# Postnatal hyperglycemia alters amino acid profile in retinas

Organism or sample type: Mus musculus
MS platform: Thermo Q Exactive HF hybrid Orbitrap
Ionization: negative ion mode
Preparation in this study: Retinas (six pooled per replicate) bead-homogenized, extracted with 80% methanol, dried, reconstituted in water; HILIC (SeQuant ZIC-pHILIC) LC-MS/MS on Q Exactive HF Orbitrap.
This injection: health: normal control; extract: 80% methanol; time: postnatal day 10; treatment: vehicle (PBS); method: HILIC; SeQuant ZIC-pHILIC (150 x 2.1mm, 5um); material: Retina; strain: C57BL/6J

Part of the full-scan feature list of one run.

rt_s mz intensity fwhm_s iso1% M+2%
1183 92.0242 2.6e4 8 - -
1183 268.9240 2.5e4 29 - -
1185 294.9032 4.6e4 32 - -
1185 224.9057 2.3e4 37 - -
1186 272.9214 1.8e4 37 - -
1189 196.9347 1.8e4 39 - -
1190 398.8241 2.7e4 19 - -
1192 94.9630 2.8e4 13 - -
1192 94.9964 2.5e4 10 - -
1193 93.0177 4.7e4 6 - -
1193 91.0053 1.8e4 8 - -
1194 96.9836 2.2e4 544 - -
1196 154.9462 9.5e4 42 - -
1196 232.9241 6.6e4 196 - -
1197 173.9565 7.4e4 333 - -
1197 107.9329 6.5e4 632 - -
1197 98.9656 2.1e4 11 - -
1199 93.0177 4.5e4 8 - -
1199 91.0387 2.3e4 31 - -
1200 174.9538 4.7e4 332 - -
1201 96.9762 9.7e4 281 - -
1201 91.0364 1.9e4 24 - -
1203 92.0242 3.2e4 72 - -
1203 94.9959 2.9e4 27 - -
1205 295.0333 2.6e4 32 - -
1207 178.0588 7.0e4 28 7 -
1207 173.1442 3.1e4 20 - -
1207 196.0888 2.5e4 29 - -
1207 173.0633 2.1e4 11 - -
1208 235.0782 1.5e5 32 7 -
1208 391.1798 4.5e4 24 13 -
1208 293.0535 2.0e4 32 - -
1209 174.1004 4.1e4 24 - -
1209 293.0629 4.0e4 32 - -
1209 156.0767 3.3e4 24 - -
1209 315.0448 2.8e4 37 - -
1209 271.0810 2.2e4 32 - -
1209 236.0994 2.0e4 18 - -
1210 369.1976 1.3e5 20 15 -
1210 301.0502 8.2e4 39 - -
1210 347.2157 7.1e4 18 14 -
1210 257.0862 6.7e4 29 9 -
1210 258.0815 4.9e4 24 - -
1210 406.9021 2.9e4 208 - -
1210 475.1621 2.2e4 25 - -
1212 379.2060 3.2e4 20 - -
1213 182.1083 2.1e4 24 - -
1214 279.0682 5.1e4 32 - -
1214 93.0177 4.8e4 18 - -
1214 229.0612 3.7e4 29 - -
1214 138.0923 3.3e4 25 - -
1214 341.0427 2.7e4 43 - -
1214 91.0387 2.3e4 27 - -
1214 245.0866 1.8e4 31 - -
1216 335.0259 2.2e4 40 - -
1217 205.0937 5.2e4 28 - -
1217 106.0398 3.3e4 14 - -
1218 94.9624 2.9e4 31 - -
1218 91.0050 1.9e4 23 - -
1218 385.0328 1.7e4 43 - -
1220 98.9656 2.1e4 25 - -
1220 94.9965 2.0e4 17 - -
1224 95.9789 1.3e5 581 - -
1224 170.9959 1.9e4 246 - -
1226 118.9170 3.0e4 45 - -
1228 146.9648 1.2e5 236 - -
1232 154.9463 7.3e4 134 - -
1232 94.9630 2.6e4 14 - -
1232 194.9389 2.2e4 10 - -
1236 187.1191 8.7e4 25 - -
1239 91.0383 2.0e4 18 - -
1240 93.0177 4.8e4 37 - -
1242 117.9275 2.2e4 55 - -
1242 195.9050 1.8e4 52 - -
1246 94.9963 2.6e4 10 - -
1246 194.9389 2.5e4 15 - -
1249 224.9152 5.1e4 207 - -
1249 91.0054 1.8e4 18 - -
1251 94.9963 2.4e4 10 - -
1251 91.0387 1.9e4 12 - -
1257 91.0364 1.8e4 19 - -
1258 94.9959 2.6e4 12 - -
1258 91.0388 1.8e4 7 - -
1266 94.9626 2.7e4 21 - -
1266 192.9187 1.9e4 156 - -
1268 92.0242 3.1e4 109 - -
1269 106.0398 3.5e4 36 - -
1275 91.0388 2.3e4 21 - -
1279 94.9630 2.5e4 14 - -
1282 93.0177 5.2e4 7 - -
1283 264.9080 3.2e4 220 - -
1283 180.9571 2.1e4 191 - -
1284 94.9963 2.6e4 26 - -
1289 94.9957 2.0e4 11 - -
1290 93.0177 4.6e4 10 - -
1297 94.9630 2.5e4 12 - -
1300 91.0367 1.8e4 18 - -
1301 194.9390 2.8e4 59 - -
1304 222.9143 8.9e4 206 - -
1304 134.9719 3.4e4 193 - -
1306 91.0387 2.0e4 40 - -
1308 94.9624 2.5e4 42 - -
1312 94.9959 2.5e4 19 - -
1312 246.9294 1.8e4 202 - -
1313 156.9420 1.3e5 197 - -
1315 96.9762 7.6e4 6 - -
1318 158.9335 4.2e4 214 - -
1322 96.9762 7.5e4 117 - -
1322 94.9631 2.2e4 11 - -
1322 98.9656 2.0e4 120 - -
1325 94.9960 2.6e4 22 - -
1325 91.0363 1.8e4 32 - -
1327 91.0388 2.2e4 11 - -
1330 224.9057 3.2e4 221 - -
1330 194.9390 2.7e4 82 - -
1331 106.0398 4.3e4 6 - -
1334 250.9472 3.3e4 167 - -
1338 328.9247 2.9e4 177 - -
1338 354.8784 1.8e4 147 - -
1343 94.9630 2.4e4 18 - -
1348 93.0177 4.4e4 32 - -
1348 91.0388 2.1e4 26 - -
1351 106.0398 3.1e4 6 - -
1354 94.9961 2.5e4 18 - -
1359 172.9693 3.8e4 228 - -
1360 314.8854 2.0e4 126 - -
1362 94.9626 2.5e4 11 - -
1365 254.9186 2.9e4 176 - -
1365 94.9964 2.5e4 11 - -
1365 196.9347 2.5e4 183 - -
1369 94.9959 2.5e4 8 - -
1370 262.9071 6.8e4 217 - -
1380 93.0177 4.8e4 35 - -
1380 288.8864 1.9e4 199 - -
1384 264.8986 2.0e4 217 - -
1387 92.0242 3.1e4 28 - -
1387 194.9514 2.3e4 181 - -
1391 94.9630 2.4e4 22 - -
1391 244.9053 2.2e4 220 - -
1394 94.9961 2.4e4 25 - -
1394 91.0364 2.0e4 14 - -
1398 106.0398 6.3e4 8 - -
1398 94.9625 2.3e4 19 - -
1398 228.9340 1.9e4 33 - -
1399 328.8790 5.2e4 217 - -
1406 394.8507 3.2e4 115 - -
1408 238.9125 2.1e4 73 - -
1412 93.0177 4.7e4 30 - -
1414 158.9076 3.7e4 28 - -
1414 160.9089 3.5e4 30 - -
1417 156.9073 1.1e5 26 - -
1419 157.9082 2.4e4 25 - -
1419 94.9630 2.2e4 22 - -
1423 94.9962 2.0e4 15 - -
1427 434.8432 2.1e4 79 - -
1431 370.8724 2.0e4 93 - -
1432 114.9351 4.0e4 11 - -
1434 310.8773 1.8e4 144 - -
1437 94.9964 2.1e4 14 - -
1439 93.0177 5.8e4 42 - -
1439 311.8912 4.2e4 58 - -
1439 258.9089 2.4e4 51 - -
1441 96.9762 6.1e4 117 - -
1441 364.8732 4.6e4 33 - -
1442 291.8949 5.5e4 62 - -
1443 503.8237 1.8e4 34 - -
1445 344.8770 5.6e4 56 - -
1445 417.8550 3.4e4 33 24 -
1445 450.8414 3.3e4 28 - -
1445 376.8647 2.2e4 21 - -
1446 107.9329 6.7e4 172 - -
1446 92.0242 3.4e4 105 - -
1446 408.8543 2.0e4 26 - -
1448 397.8589 4.0e4 46 - -
1448 353.8883 2.0e4 45 - -
1448 91.0362 1.9e4 16 - -
1450 94.9959 2.2e4 24 - -
1455 100.9658 7.2e4 7 - -
1455 101.0023 7.2e4 9 - -
1456 135.0300 1.9e4 13 - -
1458 114.9355 4.1e4 4 - -
1461 579.8103 4.4e4 35 - -
1461 135.0299 1.8e4 9 - -
1462 101.0028 1.4e5 10 - -
1462 559.8142 6.8e4 39 - -
1462 683.7744 1.7e4 23 - -
1464 106.0398 1.2e5 6 - -
1464 665.7790 9.6e4 32 - -
1464 738.7571 6.1e4 31 - -
1464 162.9959 5.9e4 7 - -
1464 145.0054 4.0e4 16 - -
1464 122.9906 3.4e4 8 - -
1464 166.9945 3.2e4 10 - -
1464 802.7372 3.1e4 29 - -
1464 188.9845 3.0e4 10 - -
1464 91.0388 2.8e4 79 - -
1464 185.0120 2.1e4 14 - -
1464 621.8149 2.0e4 34 - -
1465 101.0021 9.9e4 4 - -
1465 771.7434 5.9e4 31 - -
